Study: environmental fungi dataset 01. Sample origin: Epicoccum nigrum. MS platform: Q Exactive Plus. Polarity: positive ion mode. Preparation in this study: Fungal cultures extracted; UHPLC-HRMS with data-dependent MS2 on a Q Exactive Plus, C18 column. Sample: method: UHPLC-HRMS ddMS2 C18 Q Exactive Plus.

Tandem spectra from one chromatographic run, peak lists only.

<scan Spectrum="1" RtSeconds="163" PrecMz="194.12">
<masses>58.0659 82.9337 107.0495 135.0441 137.0595 141.9706 149.0595 170.9726 176.0784 194.1175</masses>
<heights>15.1 2.4 13.8 55.3 3.2 2.0 1.3 6.4 2.9 100.0</heights>
</scan>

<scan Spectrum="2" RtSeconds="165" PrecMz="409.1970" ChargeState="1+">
<masses>151.0390 179.0337 196.0604 208.0605 222.0759 250.1073 264.1228 278.1006 292.1176 409.1991</masses>
<heights>3.9 34.9 4.8 44.7 14.8 16.6 100.0 7.8 58.1 21.2</heights>
</scan>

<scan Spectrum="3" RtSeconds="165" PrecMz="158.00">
<masses>78.9976 97.0080 106.9923 125.0026 130.0650 139.0181 148.0186 158.0029</masses>
<heights>15.6 48.8 26.8 100.0 2.2 4.5 2.5 2.4</heights>
</scan>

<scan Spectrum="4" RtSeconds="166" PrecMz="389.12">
<masses>283.0970 300.0993 310.0829 311.0913 328.0938 329.1003 341.1017 353.1022 371.1125 389.1202</masses>
<heights>5.9 13.7 8.4 33.7 25.5 4.9 4.3 20.3 100.0 6.4</heights>
</scan>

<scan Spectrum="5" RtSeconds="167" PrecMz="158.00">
<masses>78.9977 97.0080 106.9923 125.0026 130.0649 139.0181 148.0185 158.0027</masses>
<heights>16.0 50.0 30.0 100.0 2.2 4.0 2.8 2.6</heights>
</scan>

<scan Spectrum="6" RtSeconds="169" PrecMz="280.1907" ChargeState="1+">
<masses>97.1017 124.0395 138.0549 149.0234 150.0267 152.0705 166.0862 192.1020 262.1800 280.1901</masses>
<heights>2.7 50.1 14.3 2.6 2.6 3.1 7.1 5.9 100.0 2.3</heights>
</scan>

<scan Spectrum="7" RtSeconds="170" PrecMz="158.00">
<masses>78.9977 97.0081 106.9923 125.0027 130.0653 139.0180 148.0186 158.0029</masses>
<heights>15.1 48.0 26.7 100.0 2.1 3.8 2.3 3.2</heights>
</scan>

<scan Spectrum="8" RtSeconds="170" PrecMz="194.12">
<masses>58.0660 107.0495 135.0441 137.0595 141.9699 142.9779 149.0598 166.0943 170.9731 194.1176</masses>
<heights>14.6 13.9 51.5 2.5 2.5 1.2 2.8 2.9 5.3 100.0</heights>
</scan>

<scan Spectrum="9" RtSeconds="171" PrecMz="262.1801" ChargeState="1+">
<masses>55.0551 69.0703 82.0293 97.1017 124.0395 138.0551 152.0710 166.0865 192.1020 262.1801</masses>
<heights>1.8 2.2 1.3 3.7 53.0 15.2 2.8 9.4 6.1 100.0</heights>
</scan>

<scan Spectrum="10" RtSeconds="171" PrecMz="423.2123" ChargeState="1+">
<masses>69.0707 179.0337 196.0605 208.0605 264.1229 292.1178 423.2142</masses>
<heights>8.4 19.6 26.7 36.5 100.0 58.0 18.0</heights>
</scan>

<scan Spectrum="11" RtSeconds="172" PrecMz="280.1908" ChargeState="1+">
<masses>55.0551 69.0707 97.1016 124.0395 138.0550 152.0706 166.0861 192.1016 262.1800</masses>
<heights>2.9 2.7 3.0 50.7 15.3 2.6 10.2 6.0 100.0</heights>
</scan>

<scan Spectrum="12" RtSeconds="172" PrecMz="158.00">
<masses>78.9977 97.0081 106.9923 125.0027 130.0652 139.0183 148.0185 158.0030</masses>
<heights>14.7 49.9 27.5 100.0 2.1 4.2 2.6 2.7</heights>
</scan>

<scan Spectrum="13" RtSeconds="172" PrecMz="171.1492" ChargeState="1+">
<masses>55.0551 69.0705 72.0451 83.0862 89.0715 97.0081 126.9555 144.9661 148.0183 171.1492</masses>
<heights>9.6 3.7 54.0 15.2 59.8 5.2 4.7 4.6 6.5 100.0</heights>
</scan>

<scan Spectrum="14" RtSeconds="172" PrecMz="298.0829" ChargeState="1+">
<masses>73.0474 91.0579 120.0809 179.0338 225.0429 226.0437 267.9998 282.0506 284.0314 286.0110</masses>
<heights>61.4 44.9 15.5 16.8 12.7 19.6 100.0 69.3 94.0 12.1</heights>
</scan>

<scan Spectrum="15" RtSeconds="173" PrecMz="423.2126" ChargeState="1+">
<masses>69.0706 179.0337 196.0602 208.0604 264.1229 292.1179 423.2143</masses>
<heights>6.9 15.1 17.3 30.5 100.0 53.8 14.9</heights>
</scan>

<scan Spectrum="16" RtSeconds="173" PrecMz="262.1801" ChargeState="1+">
<masses>55.0551 66.0850 69.0706 97.1016 124.0395 138.0549 152.0706 166.0863 192.1019 262.1801</masses>
<heights>2.8 2.6 2.3 3.0 43.4 12.1 3.2 8.1 5.3 100.0</heights>
</scan>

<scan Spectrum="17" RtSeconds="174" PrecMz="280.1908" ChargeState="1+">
<masses>55.0551 69.0707 97.1016 124.0395 138.0550 152.0708 166.0863 192.1019 262.1801 280.1900</masses>
<heights>3.3 2.1 3.0 51.5 14.2 3.2 9.0 6.5 100.0 2.2</heights>
</scan>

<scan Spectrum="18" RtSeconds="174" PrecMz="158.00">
<masses>78.9977 97.0081 106.9923 125.0027 130.0652 139.0182 148.0184 158.0029</masses>
<heights>13.8 48.5 27.4 100.0 3.4 4.4 2.5 3.2</heights>
</scan>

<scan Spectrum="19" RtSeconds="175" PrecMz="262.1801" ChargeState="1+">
<masses>55.0551 69.0708 97.1015 124.0395 138.0549 152.0706 164.0707 166.0863 192.1019 262.1801</masses>
<heights>3.0 1.7 2.8 46.9 13.4 3.0 1.3 7.9 5.0 100.0</heights>
</scan>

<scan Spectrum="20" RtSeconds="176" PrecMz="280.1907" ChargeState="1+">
<masses>55.0551 97.1017 124.0395 138.0550 152.0706 166.0863 192.1017 262.1801 280.1909</masses>
<heights>2.5 2.8 44.7 13.8 2.7 7.9 5.6 100.0 2.0</heights>
</scan>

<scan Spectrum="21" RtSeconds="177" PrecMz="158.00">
<masses>78.9977 97.0081 106.9923 125.0027 130.0653 139.0182 148.0183 158.0027</masses>
<heights>15.1 52.6 28.9 100.0 4.3 4.2 3.1 2.3</heights>
</scan>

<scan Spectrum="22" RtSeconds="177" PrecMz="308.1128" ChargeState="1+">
<masses>86.0970 151.0390 179.0339 194.0446 195.0288 196.0604 252.0502 262.1071 280.1180 308.1129</masses>
<heights>31.7 46.8 53.2 8.4 38.2 55.1 100.0 17.9 17.8 91.3</heights>
</scan>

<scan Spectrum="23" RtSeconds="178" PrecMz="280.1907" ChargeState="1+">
<masses>55.0551 97.1017 124.0395 138.0549 150.0267 152.0709 166.0862 192.1016 262.1801 280.1913</masses>
<heights>3.6 2.8 49.4 12.4 2.3 2.7 7.7 5.4 100.0 2.0</heights>
</scan>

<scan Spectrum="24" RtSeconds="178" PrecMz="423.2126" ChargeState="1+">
<masses>69.0706 179.0338 196.0605 208.0604 222.0764 264.1229 292.1176 423.2122</masses>
<heights>2.1 27.1 4.5 39.1 9.8 100.0 54.0 17.8</heights>
</scan>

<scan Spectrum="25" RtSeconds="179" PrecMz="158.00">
<masses>78.9977 97.0081 106.9923 125.0027 130.0653 139.0181 148.0182 158.0026</masses>
<heights>14.6 50.6 30.5 100.0 3.2 4.1 3.1 2.8</heights>
</scan>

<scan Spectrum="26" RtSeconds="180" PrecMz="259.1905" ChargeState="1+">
<masses>67.0549 81.0704 85.0654 95.0859 107.0857 109.1016 163.1481 181.1581 205.1581 223.1688</masses>
<heights>24.1 30.4 100.0 40.7 25.6 55.7 38.4 26.8 28.6 63.4</heights>
</scan>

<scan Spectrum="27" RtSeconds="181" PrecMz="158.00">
<masses>78.9977 97.0081 106.9923 125.0027 130.0654 139.0181 148.0187 158.0032</masses>
<heights>15.9 50.6 27.3 100.0 2.2 4.2 2.8 2.3</heights>
</scan>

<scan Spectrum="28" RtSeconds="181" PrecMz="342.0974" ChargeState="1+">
<masses>79.0550 103.0547 107.0497 120.0810 194.0447 195.0287 281.0684 296.0916 314.1023 342.0971</masses>
<heights>10.3 31.5 8.6 76.4 12.2 44.0 5.5 90.8 8.7 100.0</heights>
</scan>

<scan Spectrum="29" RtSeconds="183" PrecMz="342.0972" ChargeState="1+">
<masses>79.0549 103.0547 107.0495 120.0810 139.0389 194.0445 195.0288 296.0916 314.1020 342.0971</masses>
<heights>9.6 29.0 7.0 68.4 5.7 11.1 39.5 90.8 9.2 100.0</heights>
</scan>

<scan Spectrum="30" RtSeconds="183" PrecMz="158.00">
<masses>78.9977 97.0081 106.9923 125.0027 139.0182 148.0183 158.0029</masses>
<heights>15.2 47.8 26.6 100.0 3.8 2.7 2.7</heights>
</scan>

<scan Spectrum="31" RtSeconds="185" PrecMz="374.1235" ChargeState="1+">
<masses>67.0912 79.0546 103.0544 107.0496 120.0810 194.0448 195.0290 296.0917 314.1023 342.0971</masses>
<heights>5.6 5.5 20.3 7.6 46.8 7.2 22.0 55.7 5.6 100.0</heights>
</scan>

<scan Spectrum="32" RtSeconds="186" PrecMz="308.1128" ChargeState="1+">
<masses>86.0970 151.0389 179.0339 194.0450 195.0288 196.0605 252.0502 262.1071 280.1179 308.1130</masses>
<heights>38.7 41.3 46.7 13.0 44.0 51.9 100.0 18.5 18.6 90.8</heights>
</scan>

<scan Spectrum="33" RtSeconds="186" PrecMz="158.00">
<masses>78.9977 97.0081 106.9923 125.0027 130.0653 139.0182 148.0185 158.0027</masses>
<heights>15.7 50.4 28.7 100.0 2.0 4.7 3.5 2.4</heights>
</scan>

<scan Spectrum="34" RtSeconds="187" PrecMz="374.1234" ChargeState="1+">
<masses>79.0549 103.0547 120.0810 155.9860 194.0450 195.0292 296.0922 314.1024 330.1786 342.0971</masses>
<heights>6.1 18.4 43.8 3.6 4.3 30.4 48.2 7.8 3.6 100.0</heights>
</scan>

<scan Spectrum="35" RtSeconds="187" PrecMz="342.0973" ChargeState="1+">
<masses>79.0549 103.0545 107.0494 120.0810 131.0491 194.0448 195.0288 296.0919 314.1023 342.0973</masses>
<heights>7.0 27.7 5.3 68.7 4.3 10.5 36.3 87.5 8.5 100.0</heights>
</scan>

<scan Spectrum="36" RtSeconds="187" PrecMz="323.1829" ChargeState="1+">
<masses>54.8993 57.0473 66.0261 123.1170 221.0560 277.1201 300.0620 323.1832</masses>
<heights>1.3 1.3 1.3 3.4 6.4 3.3 8.2 100.0</heights>
</scan>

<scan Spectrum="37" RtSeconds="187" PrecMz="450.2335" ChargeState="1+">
<masses>55.0551 83.0498 111.0444 113.0599 155.0703 173.0808 217.1071 389.1816 433.2069 450.2333</masses>
<heights>12.4 23.3 24.9 8.6 78.8 12.9 10.4 9.0 100.0 37.6</heights>
</scan>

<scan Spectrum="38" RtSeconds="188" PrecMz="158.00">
<masses>78.9977 97.0081 106.9924 125.0027 139.0182 148.0185 158.0029</masses>
<heights>14.8 48.5 27.1 100.0 4.4 3.3 2.3</heights>
</scan>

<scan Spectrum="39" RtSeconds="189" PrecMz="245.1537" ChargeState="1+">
<masses>69.0344 69.0707 105.0705 143.0852 161.0965 171.0810 174.0677 175.0752 189.0910 245.1536</masses>
<heights>5.3 58.7 2.7 5.4 5.4 3.1 6.6 11.2 100.0 44.0</heights>
</scan>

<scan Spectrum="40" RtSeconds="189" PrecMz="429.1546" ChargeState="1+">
<masses>91.0545 93.0705 121.0650 147.0443 207.0652 249.0757 259.0956 393.1328 411.1451 429.1545</masses>
<heights>28.0 43.5 78.5 21.5 36.7 31.0 25.2 34.9 55.3 100.0</heights>
</scan>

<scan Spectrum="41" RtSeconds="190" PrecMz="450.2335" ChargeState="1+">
<masses>55.0550 83.0497 111.0445 127.0756 155.0703 173.0810 217.1069 389.1807 433.2069 450.2325</masses>
<heights>8.9 28.7 23.1 8.9 79.8 17.7 10.3 7.6 100.0 32.9</heights>
</scan>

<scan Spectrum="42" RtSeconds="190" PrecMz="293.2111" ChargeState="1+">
<masses>67.0550 69.0706 79.0550 81.0705 91.0548 93.0703 95.0861 105.0703 275.2007 293.2108</masses>
<heights>56.4 41.3 42.4 53.6 35.3 36.6 39.4 34.0 86.1 100.0</heights>
</scan>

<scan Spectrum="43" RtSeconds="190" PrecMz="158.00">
<masses>78.9977 97.0081 106.9924 125.0028 139.0182 148.0188 158.0027</masses>
<heights>15.0 46.3 27.1 100.0 3.5 3.1 2.6</heights>
</scan>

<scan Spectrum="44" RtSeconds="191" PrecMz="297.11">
<masses>73.0475 91.0582 178.0774 225.0428 266.0938 266.9992 267.1016 281.0507 283.0303 297.1121</masses>
<heights>11.5 16.1 7.0 5.8 6.4 26.5 35.3 10.4 14.8 100.0</heights>
</scan>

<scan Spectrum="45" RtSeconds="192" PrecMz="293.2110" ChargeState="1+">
<masses>67.0549 69.0706 79.0548 81.0704 91.0548 93.0703 119.0860 257.1895 275.2019 293.2145</masses>
<heights>36.2 36.8 38.7 37.4 40.3 35.0 43.5 29.2 100.0 48.1</heights>
</scan>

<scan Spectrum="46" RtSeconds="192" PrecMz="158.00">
<masses>78.9977 97.0081 106.9923 125.0027 130.0654 139.0182 148.0185 158.0030</masses>
<heights>14.9 51.4 27.9 100.0 2.3 4.3 3.2 2.5</heights>
</scan>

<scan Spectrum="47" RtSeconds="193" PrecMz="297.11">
<masses>73.0475 91.0581 178.0778 225.0426 266.0938 266.9991 267.1014 281.0508 283.0307 297.1121</masses>
<heights>7.7 11.7 5.5 6.4 7.0 19.1 35.1 7.9 13.3 100.0</heights>
</scan>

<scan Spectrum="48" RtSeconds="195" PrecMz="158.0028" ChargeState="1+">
<masses>78.9977 97.0080 106.9923 125.0026 139.0179 148.0182 158.0030</masses>
<heights>15.0 50.0 29.5 100.0 4.3 3.4 2.9</heights>
</scan>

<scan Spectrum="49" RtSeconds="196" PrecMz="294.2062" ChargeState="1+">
<masses>69.0707 124.0395 138.0552 152.0713 166.0862 192.1019 276.1958 294.2082</masses>
<heights>8.2 55.1 11.0 6.0 10.2 5.5 100.0 4.7</heights>
</scan>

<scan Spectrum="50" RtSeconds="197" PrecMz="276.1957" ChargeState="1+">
<masses>55.0551 69.0707 124.0395 138.0551 152.0705 166.0863 192.1020 276.1959</masses>
<heights>1.1 8.2 50.3 10.1 5.4 9.1 7.3 100.0</heights>
</scan>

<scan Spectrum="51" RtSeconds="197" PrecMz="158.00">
<masses>57.0707 78.9977 97.0081 102.0918 106.9923 125.0027 139.0181 148.0185 158.0028</masses>
<heights>3.2 14.1 46.8 11.2 26.6 100.0 3.7 3.3 2.6</heights>
</scan>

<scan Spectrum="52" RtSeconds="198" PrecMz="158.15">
<masses>57.0707 78.9977 97.0081 102.0918 106.9924 125.0027 139.0182 148.0186 158.1540</masses>
<heights>8.4 16.0 50.5 27.6 27.4 100.0 3.9 3.5 93.3</heights>
</scan>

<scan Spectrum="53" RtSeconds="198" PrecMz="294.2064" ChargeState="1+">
<masses>69.0707 124.0395 138.0550 152.0707 166.0863 192.1019 276.1959 294.2077</masses>
<heights>8.4 60.0 10.9 5.4 12.3 8.1 100.0 4.1</heights>
</scan>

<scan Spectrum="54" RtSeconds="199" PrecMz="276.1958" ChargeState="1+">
<masses>69.0707 111.1172 124.0396 138.0550 150.0550 152.0708 164.0709 166.0863 192.1020 276.1959</masses>
<heights>8.3 1.4 49.2 9.1 1.7 3.9 1.7 11.6 7.6 100.0</heights>
</scan>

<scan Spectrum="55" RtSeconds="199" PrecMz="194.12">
<masses>58.0660 107.0495 135.0441 137.0595 141.9702 142.9781 149.0596 170.9728 194.1176</masses>
<heights>12.8 12.7 44.8 1.9 1.0 1.0 2.3 4.0 100.0</heights>
</scan>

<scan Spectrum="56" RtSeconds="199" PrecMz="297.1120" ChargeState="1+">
<masses>91.0587 178.0777 193.1016 238.0988 266.0941 266.9995 267.1017 281.0512 283.0307 297.1122</masses>
<heights>3.6 5.2 2.9 2.6 6.0 7.4 34.1 2.8 4.9 100.0</heights>
</scan>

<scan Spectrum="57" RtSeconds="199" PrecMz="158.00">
<masses>57.0708 78.9977 97.0082 102.0919 106.9924 125.0028 139.0182 148.0183 158.0028</masses>
<heights>8.9 16.0 50.2 28.2 28.0 100.0 4.3 3.1 2.1</heights>
</scan>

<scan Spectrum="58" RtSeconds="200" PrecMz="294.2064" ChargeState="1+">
<masses>69.0706 124.0395 138.0551 152.0708 166.0862 192.1019 276.1959 294.2063</masses>
<heights>8.7 55.5 10.3 4.2 11.0 6.9 100.0 2.4</heights>
</scan>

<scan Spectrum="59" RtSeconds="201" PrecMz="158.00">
<masses>57.0707 78.9977 97.0081 102.0919 106.9924 125.0028 139.0183 148.0188 158.0028</masses>
<heights>3.0 15.2 48.0 9.9 29.7 100.0 4.5 3.2 2.3</heights>
</scan>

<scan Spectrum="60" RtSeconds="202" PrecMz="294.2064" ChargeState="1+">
<masses>69.0707 124.0396 138.0551 152.0705 166.0863 192.1020 276.1960 294.2081</masses>
<heights>8.2 54.9 10.3 4.6 8.8 5.7 100.0 2.7</heights>
</scan>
